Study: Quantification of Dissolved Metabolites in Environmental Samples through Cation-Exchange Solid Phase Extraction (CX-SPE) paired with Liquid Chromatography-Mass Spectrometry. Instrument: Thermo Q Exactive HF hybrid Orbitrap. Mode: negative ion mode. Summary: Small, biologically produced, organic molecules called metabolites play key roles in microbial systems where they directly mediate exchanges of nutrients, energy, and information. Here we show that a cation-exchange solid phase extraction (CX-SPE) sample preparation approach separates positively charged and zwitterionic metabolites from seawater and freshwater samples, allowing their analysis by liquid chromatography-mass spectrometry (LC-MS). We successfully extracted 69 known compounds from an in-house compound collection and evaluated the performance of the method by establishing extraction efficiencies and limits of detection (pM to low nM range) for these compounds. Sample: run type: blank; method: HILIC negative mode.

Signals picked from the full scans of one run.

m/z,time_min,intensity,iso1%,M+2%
114.935,19.84,6.9e4,-,-
330.871,19.90,9.1e4,-,-
96.056,19.93,1.5e5,-,-
112.014,19.93,3.9e4,-,-
84.044,19.93,3.9e4,-,-
92.013,19.95,5.0e4,-,-
188.094,20.03,4.2e4,-,-
223.073,20.03,4.0e4,-,-
542.800,20.05,4.5e4,-,-
61.002,20.07,1.9e5,-,-
94.040,20.08,6.0e4,-,-
227.121,20.10,4.2e4,-,-
218.105,20.13,5.3e4,-,-
114.935,20.15,6.6e4,-,-
212.017,20.16,6.4e4,-,-
298.914,20.16,4.0e4,-,-
61.017,20.18,8.1e4,-,-
61.027,20.21,7.2e4,-,-
125.899,20.21,7.2e4,-,-
294.904,20.23,3.0e5,-,-
143.107,20.23,1.3e5,-,-
118.951,20.26,3.9e4,-,-
244.906,20.30,9.5e4,-,-
119.946,20.30,4.4e4,-,-
269.116,20.30,4.3e4,-,-
94.004,20.31,2.1e5,-,-
138.030,20.31,1.6e5,-,-
184.062,20.31,1.6e5,-,-
108.056,20.31,1.4e5,-,-
205.073,20.31,1.3e5,-,-
161.082,20.31,1.2e5,-,-
204.089,20.31,1.2e5,-,-
174.078,20.31,1.1e5,-,-
203.057,20.31,1.1e5,-,-
142.040,20.31,9.6e4,-,-
225.089,20.31,9.3e4,-,-
199.062,20.31,9.2e4,-,-
218.068,20.31,7.9e4,-,-
211.074,20.31,7.6e4,-,-
155.036,20.31,7.0e4,-,-
199.073,20.31,6.8e4,-,-
95.060,20.31,6.5e4,-,-
182.047,20.31,6.3e4,-,-
163.051,20.31,6.0e4,-,-
207.052,20.31,4.7e4,-,-
149.082,20.31,4.4e4,-,-
215.057,20.31,4.2e4,-,-
172.070,20.31,4.1e4,-,-
235.084,20.31,4.1e4,-,-
154.025,20.31,4.0e4,-,-
228.051,20.33,4.3e4,-,-
114.935,20.36,6.0e4,-,-
115.075,20.39,1.4e5,-,-
61.027,20.39,5.7e4,-,-
365.869,20.39,4.9e4,-,-
227.123,20.39,4.7e4,-,-
170.047,20.43,6.5e4,-,-
242.105,20.43,6.5e4,-,-
231.089,20.43,5.1e4,-,-
108.032,20.43,4.6e4,-,-
197.083,20.43,4.4e4,-,-
117.019,20.44,9.4e4,-,-
104.024,20.44,8.7e4,-,-
176.082,20.44,8.0e4,-,-
122.071,20.44,5.9e4,-,-
78.958,20.48,4.8e4,-,-
61.009,20.48,4.3e4,-,-
115.029,20.49,7.9e4,-,-
61.036,20.49,5.8e4,-,-
99.019,20.51,2.9e5,-,-
114.935,20.51,8.1e4,-,-
61.027,20.51,5.5e4,-,-
125.899,20.61,6.7e4,-,-
172.970,20.62,3.9e4,-,-
61.001,20.64,2.1e5,-,-
114.935,20.64,7.9e4,-,-
212.019,20.64,7.2e4,-,-
143.070,20.64,5.6e4,-,-
152.082,20.67,4.7e4,-,-
201.089,20.67,4.5e4,-,-
115.039,20.69,1.1e5,-,-
136.014,20.71,4.4e4,-,-
612.797,20.71,4.3e4,-,-
138.030,20.72,1.2e5,-,-
203.093,20.72,1.1e5,-,-
117.019,20.72,1.1e5,-,-
219.088,20.72,7.7e4,-,-
96.044,20.72,6.1e4,-,-
240.089,20.72,5.8e4,-,-
158.054,20.72,5.8e4,-,-
114.935,20.72,5.7e4,-,-
84.990,20.72,5.3e4,-,-
234.100,20.72,5.1e4,-,-
163.070,20.72,4.1e4,-,-
61.027,20.77,6.4e4,-,-
61.036,20.77,5.6e4,-,-
101.060,20.79,2.1e5,-,-
166.957,20.79,2.1e5,-,-
118.008,20.79,4.9e4,-,-
377.983,20.79,4.3e4,-,-
